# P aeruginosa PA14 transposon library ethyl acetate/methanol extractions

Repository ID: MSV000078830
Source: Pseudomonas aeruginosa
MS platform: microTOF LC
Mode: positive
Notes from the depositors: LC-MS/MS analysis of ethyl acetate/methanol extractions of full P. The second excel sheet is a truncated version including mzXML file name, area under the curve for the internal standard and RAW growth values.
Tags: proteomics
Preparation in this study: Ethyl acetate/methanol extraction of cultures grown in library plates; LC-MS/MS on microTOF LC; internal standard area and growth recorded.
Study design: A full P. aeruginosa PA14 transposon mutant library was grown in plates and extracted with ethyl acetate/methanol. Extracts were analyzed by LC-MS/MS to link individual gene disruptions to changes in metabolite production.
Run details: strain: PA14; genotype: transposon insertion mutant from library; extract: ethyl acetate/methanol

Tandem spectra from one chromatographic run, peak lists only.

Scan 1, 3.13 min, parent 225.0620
Ion m/z	relative abundance
152.050	10
154.069	9
170.063	6
171.048	6
178.036	7
179.059	100
179.153	7
180.063	20
195.053	7
197.071	10
198.067	6
207.051	31
208.105	9
225.064	34

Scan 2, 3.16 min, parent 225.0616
Ion m/z	relative abundance
70.065	8
120.041	11
129.044	7
130.038	7
141.064	8
152.054	7
159.067	9
166.963	9
170.057	7
172.058	7
179.059	100
180.067	18
207.052	41
208.059	12

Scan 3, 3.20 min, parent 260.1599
Ion m/z	relative abundance
119.079	28
129.066	28
142.978	31
146.061	46
147.057	28
159.067	100
160.073	33
172.075	33
174.071	30
175.062	70
186.091	33
187.097	31
203.929	39
215.925	33

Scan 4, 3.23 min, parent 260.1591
Ion m/z	relative abundance
118.059	30
130.068	20
143.994	19
145.074	18
147.070	41
158.059	19
159.067	100
161.086	20
162.053	24
175.065	51
188.071	17
219.112	19
242.144	17
246.037	21

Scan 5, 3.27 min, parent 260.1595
Ion m/z	relative abundance
86.095	20
128.048	22
131.066	20
146.059	31
158.065	30
159.067	100
162.054	34
169.925	22
174.075	24
175.063	76
176.065	52
188.075	22
218.085	21
236.943	20

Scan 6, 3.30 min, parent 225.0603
Ion m/z	relative abundance
152.046	5
153.041	6
158.070	5
161.078	6
170.074	4
171.062	5
178.032	7
179.060	100
180.059	14
197.073	8
207.054	23
208.058	7
209.133	5
225.061	22

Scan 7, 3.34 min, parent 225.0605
Ion m/z	relative abundance
109.988	4
117.036	4
120.041	5
152.047	16
159.062	4
178.027	7
179.060	100
180.060	17
181.064	6
194.991	5
197.071	6
207.055	31
208.056	12
225.064	14

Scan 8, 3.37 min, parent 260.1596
Ion m/z	relative abundance
118.059	5
145.051	5
147.067	10
159.065	32
162.056	7
172.074	6
173.078	8
175.064	38
176.064	12
186.092	8
188.075	8
214.121	6
258.144	7
260.163	100

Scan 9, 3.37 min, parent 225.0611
Ion m/z	relative abundance
95.051	4
129.038	3
152.046	8
153.039	4
163.107	7
171.061	3
178.046	3
179.058	100
180.063	12
197.075	9
198.074	4
207.055	47
208.060	8
215.083	4

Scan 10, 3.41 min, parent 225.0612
Ion m/z	relative abundance
129.045	2
152.045	4
153.050	7
170.061	2
171.057	5
179.059	100
180.064	15
197.071	12
207.055	42
208.057	9
212.057	3

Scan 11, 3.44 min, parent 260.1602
Ion m/z	relative abundance
146.058	7
158.053	6
159.065	19
160.070	5
162.052	5
169.053	3
172.072	6
175.061	21
186.087	10
187.086	4
188.067	6
202.085	4
254.944	4
260.164	100

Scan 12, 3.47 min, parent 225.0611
Ion m/z	relative abundance
153.047	5
163.112	7
170.054	6
171.048	6
179.059	100
180.061	21
181.072	10
182.014	4
183.082	7
184.058	4
197.068	7
199.944	5
207.055	19
225.064	15

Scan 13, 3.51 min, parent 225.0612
Ion m/z	relative abundance
129.074	5
152.046	12
169.054	10
171.054	9
176.985	7
179.063	100
180.064	41
181.053	5
195.098	5
197.075	5
207.057	45
208.063	14
212.065	6
225.058	28

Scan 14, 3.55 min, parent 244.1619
Ion m/z	relative abundance
120.051	18
129.988	17
146.059	20
147.073	30
159.067	92
160.068	57
162.058	23
168.077	18
172.082	28
173.083	22
184.076	100
185.078	15
188.066	13
242.154	91

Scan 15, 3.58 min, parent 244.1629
Ion m/z	relative abundance
130.068	10
135.050	7
159.066	41
160.068	7
171.057	6
172.073	8
173.080	6
174.054	9
175.078	6
184.078	5
185.071	5
186.083	10
242.152	15
244.167	100

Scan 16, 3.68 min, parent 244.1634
Ion m/z	relative abundance
145.051	7
147.059	12
159.067	58
166.066	8
172.075	26
173.085	7
174.046	6
175.061	7
182.109	6
184.078	12
185.078	14
186.085	12
242.156	11
244.166	100

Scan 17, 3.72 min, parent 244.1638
Ion m/z	relative abundance
82.022	8
91.055	8
130.068	15
159.066	100
160.072	11
172.075	37
173.069	8
175.056	13
184.077	72
185.080	18
186.077	10
198.091	7
200.097	9
242.150	44

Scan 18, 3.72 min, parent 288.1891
Ion m/z	relative abundance
84.043	4
159.066	37
160.067	6
161.078	9
172.075	17
173.080	6
184.072	5
186.102	4
191.032	3
198.085	9
202.079	6
270.184	100
271.188	23
286.183	6

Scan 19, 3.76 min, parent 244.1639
Ion m/z	relative abundance
130.067	8
146.058	8
159.066	100
160.064	22
172.073	70
173.076	13
175.062	30
184.073	63
185.079	13
186.059	20
197.034	9
198.096	8
240.924	11
242.154	63

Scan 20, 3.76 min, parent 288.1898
Ion m/z	relative abundance
159.063	51
160.068	11
172.073	17
175.061	10
176.073	8
180.975	8
186.084	9
210.045	8
254.151	7
270.185	100
271.180	19
272.161	8
286.168	17
288.190	15

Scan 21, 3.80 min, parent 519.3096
Ion m/z	relative abundance
159.069	6
197.984	6
210.221	5
233.103	5
246.196	6
258.146	15
260.162	100
261.170	17
281.141	5
290.896	7
303.044	6
306.092	8
308.036	7
380.070	5

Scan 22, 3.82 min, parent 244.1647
Ion m/z	relative abundance
130.065	5
146.061	5
158.059	5
159.067	100
160.068	13
172.075	34
173.078	14
175.061	7
183.067	6
184.074	53
184.205	5
185.077	29
186.083	5
242.153	33

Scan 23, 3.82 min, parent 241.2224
Ion m/z	relative abundance
131.073	4
145.055	5
158.059	8
159.067	61
160.068	7
168.078	6
171.090	4
172.078	20
173.075	6
184.076	100
185.081	32
186.085	11
187.089	5
198.087	6

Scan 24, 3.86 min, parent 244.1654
Ion m/z	relative abundance
130.068	3
132.084	2
146.055	3
147.065	3
158.068	2
159.067	100
160.072	15
172.075	45
173.080	9
184.079	6
185.081	4
242.148	7

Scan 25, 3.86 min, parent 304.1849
Ion m/z	relative abundance
146.061	9
158.062	15
159.069	34
174.055	9
176.068	10
177.070	12
184.077	32
186.061	10
188.078	10
199.088	10
202.086	10
286.181	100
287.185	27
304.187	20

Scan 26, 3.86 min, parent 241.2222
Ion m/z	relative abundance
117.057	6
145.051	14
146.059	9
159.068	100
160.900	7
172.075	49
175.057	8
183.065	6
184.077	22
185.086	20
186.065	6
187.080	8
203.130	7
210.074	8

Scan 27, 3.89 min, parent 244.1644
Ion m/z	relative abundance
120.083	11
145.051	9
146.058	7
158.058	9
159.069	100
160.071	35
161.045	9
172.075	98
173.084	15
184.077	12
186.076	10
199.097	11
202.089	8
242.148	13

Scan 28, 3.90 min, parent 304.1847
Ion m/z	relative abundance
133.050	8
147.069	9
158.056	13
159.064	12
175.056	18
176.070	8
184.074	17
198.092	12
201.081	8
215.101	8
244.171	8
286.178	100
287.183	13
304.181	17

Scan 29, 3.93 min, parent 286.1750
Ion m/z	relative abundance
138.937	7
159.067	25
171.067	9
172.075	14
175.062	10
183.064	13
184.073	19
186.056	7
197.078	7
198.088	38
200.060	8
226.120	7
240.133	13
286.177	100

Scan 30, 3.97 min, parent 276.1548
Ion m/z	relative abundance
118.066	14
146.051	16
147.072	16
158.058	10
162.050	12
175.063	72
176.066	27
179.051	9
186.087	12
187.088	11
188.070	10
199.061	10
202.086	14
274.181	100

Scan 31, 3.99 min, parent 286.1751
Ion m/z	relative abundance
146.059	45
156.081	20
159.067	57
160.068	29
174.054	26
176.070	16
183.064	28
184.077	100
185.096	21
186.057	36
198.089	55
199.094	22
212.103	24
268.172	18

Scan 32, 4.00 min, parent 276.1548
Ion m/z	relative abundance
130.065	10
147.066	13
159.063	11
172.066	15
175.062	49
176.066	8
186.090	11
188.066	9
189.078	10
199.098	8
202.077	17
216.098	8
273.193	8
274.182	100

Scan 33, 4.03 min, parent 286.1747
Ion m/z	relative abundance
158.059	31
159.066	57
162.054	40
172.071	25
174.055	24
175.059	26
183.063	49
184.073	100
185.080	31
186.057	41
198.090	86
199.095	34
212.099	26
270.183	25

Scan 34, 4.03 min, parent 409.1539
Ion m/z	relative abundance
170.091	100
215.111	78
284.152	51
289.106	57
330.075	100

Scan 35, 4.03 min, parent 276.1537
Ion m/z	relative abundance
147.069	13
148.060	9
158.058	10
159.068	13
162.055	10
173.080	22
174.046	10
175.063	100
176.067	14
186.088	38
188.068	21
194.110	8
202.089	19
274.180	87

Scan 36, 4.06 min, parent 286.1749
Ion m/z	relative abundance
158.065	11
159.068	42
162.053	14
173.082	13
175.067	13
176.065	10
183.067	18
184.074	58
185.082	18
186.058	12
198.091	33
226.121	20
268.170	10
286.178	100

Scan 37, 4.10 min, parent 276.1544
Ion m/z	relative abundance
132.045	9
146.065	8
159.064	23
160.061	12
162.054	7
172.071	8
174.056	7
175.063	68
176.062	6
186.089	12
188.069	20
202.089	7
273.207	6
274.181	100

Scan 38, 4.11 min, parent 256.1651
Ion m/z	relative abundance
130.064	11
146.059	13
147.065	27
159.067	57
160.074	15
166.922	11
172.072	17
175.062	98
184.072	51
185.086	21
186.055	100
188.068	38
200.066	15
211.100	13

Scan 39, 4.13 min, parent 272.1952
Ion m/z	relative abundance
146.058	5
158.059	9
159.068	68
160.071	19
162.053	5
168.080	10
172.076	47
173.082	9
175.062	6
184.075	53
185.082	25
186.089	13
200.099	5
270.184	100

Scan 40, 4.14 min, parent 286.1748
Ion m/z	relative abundance
158.056	30
159.066	79
160.075	39
162.053	18
172.075	48
175.061	22
183.065	38
184.073	77
185.078	38
186.080	24
198.090	100
210.090	15
212.108	18
240.135	32

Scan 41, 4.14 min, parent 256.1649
Ion m/z	relative abundance
133.050	8
136.045	8
145.051	10
146.055	20
147.068	13
159.064	64
168.077	11
172.078	14
175.063	100
184.072	22
186.064	26
188.063	33
243.046	8
256.167	19

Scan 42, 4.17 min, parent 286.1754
Ion m/z	relative abundance
158.060	14
159.067	66
160.072	14
162.052	17
172.074	22
174.053	11
175.063	18
183.067	24
184.076	57
186.083	21
198.089	52
200.071	9
268.170	11
286.179	100

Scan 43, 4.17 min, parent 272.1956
Ion m/z	relative abundance
158.060	6
159.068	100
160.071	14
162.056	6
168.079	5
172.074	56
173.078	12
175.063	7
176.070	5
184.073	62
185.082	35
186.088	18
198.090	16
270.185	88

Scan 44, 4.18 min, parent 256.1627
Ion m/z	relative abundance
141.064	8
146.056	10
147.069	14
168.082	13
172.071	11
174.054	16
175.062	52
184.078	18
186.056	100
187.053	13
188.073	25
200.071	8
201.076	11
230.938	9

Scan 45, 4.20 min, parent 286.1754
Ion m/z	relative abundance
159.066	55
162.055	16
172.075	13
174.052	8
175.060	13
183.067	18
184.075	33
185.084	13
186.083	11
198.089	48
199.095	10
212.106	10
240.131	9
286.179	100

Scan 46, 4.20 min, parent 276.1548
Ion m/z	relative abundance
146.058	12
147.066	18
158.057	6
159.068	23
160.075	12
175.061	100
176.064	9
178.050	9
187.095	6
188.072	24
189.080	15
202.082	17
273.204	13
274.182	59

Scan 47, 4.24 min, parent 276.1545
Ion m/z	relative abundance
146.060	19
147.069	16
159.063	26
160.074	7
175.062	100
176.069	14
186.090	13
188.068	29
189.076	7
202.083	14
216.103	7
230.117	7
273.205	22
274.183	97

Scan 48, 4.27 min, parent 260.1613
Ion m/z	relative abundance
146.059	6
147.067	8
148.070	1
159.065	1
174.055	2
175.062	38
176.066	5
186.054	11
187.056	1
188.068	8
189.075	2
202.085	1
258.150	6
260.164	100

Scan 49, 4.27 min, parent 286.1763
Ion m/z	relative abundance
146.059	9
158.060	15
159.067	40
162.053	12
172.073	18
174.055	8
183.067	19
184.073	39
185.079	19
186.065	8
198.091	81
199.094	10
226.119	10
286.179	100

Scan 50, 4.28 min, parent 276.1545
Ion m/z	relative abundance
116.045	7
146.058	12
147.061	15
159.066	19
160.069	17
163.055	6
175.061	87
176.063	26
186.116	6
188.074	10
202.082	14
245.267	6
273.202	20
274.184	100

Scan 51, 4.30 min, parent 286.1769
Ion m/z	relative abundance
146.059	8
158.061	12
159.067	36
160.074	9
162.054	10
172.074	19
175.060	8
183.068	19
184.075	52
185.082	17
198.090	74
199.093	9
212.106	10
286.180	100

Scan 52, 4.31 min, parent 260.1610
Ion m/z	relative abundance
119.071	1
133.050	1
146.058	5
147.065	5
158.063	1
175.062	40
176.068	6
186.053	13
187.055	2
188.069	9
189.075	3
202.084	1
258.149	12
260.164	100

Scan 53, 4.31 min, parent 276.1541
Ion m/z	relative abundance
146.061	10
147.069	17
159.064	15
160.063	13
162.051	19
175.061	95
176.067	12
186.088	9
188.067	36
189.076	16
202.083	13
273.201	37
274.184	100
276.157	29

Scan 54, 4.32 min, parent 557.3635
Ion m/z	relative abundance
162.056	8
188.066	6
214.139	6
230.144	6
270.182	52
271.202	12
272.200	57
272.287	5
273.205	9
286.180	100
287.184	16
288.192	26
509.230	7
516.940	6

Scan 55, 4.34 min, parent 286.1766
Ion m/z	relative abundance
158.060	18
159.067	65
160.071	11
162.053	22
172.075	17
175.061	13
183.067	18
184.076	50
185.082	16
186.087	17
198.091	62
199.094	8
240.137	9
286.180	100

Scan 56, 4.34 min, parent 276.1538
Ion m/z	relative abundance
146.061	13
147.061	4
159.067	10
160.100	4
162.079	7
173.078	9
175.062	73
176.065	15
188.072	18
189.077	4
190.069	4
202.087	6
273.205	44
274.182	100

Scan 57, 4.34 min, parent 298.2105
Ion m/z	relative abundance
130.068	13
146.058	12
158.058	11
159.068	70
162.058	38
172.076	100
173.074	13
183.056	13
184.084	17
198.091	28
200.927	21
211.091	12
256.167	11
296.207	38

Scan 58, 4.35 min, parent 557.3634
Ion m/z	relative abundance
185.080	7
270.186	100
271.193	23
272.196	80
273.214	9
284.213	12
286.179	88
287.178	24
288.196	39
289.194	10
297.027	7
376.141	8
399.703	8
424.204	7

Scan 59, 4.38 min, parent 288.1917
Ion m/z	relative abundance
158.059	17
159.067	100
160.071	13
162.053	28
172.074	27
175.062	15
176.068	9
183.068	10
184.074	21
185.079	12
186.088	30
198.091	35
199.094	8
286.181	53

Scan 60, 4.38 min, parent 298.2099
Ion m/z	relative abundance
98.975	14
146.066	17
158.063	15
159.067	98
162.050	15
167.070	17
172.074	100
173.082	25
183.065	24
184.071	13
198.091	14
212.109	13
268.135	13
296.197	21
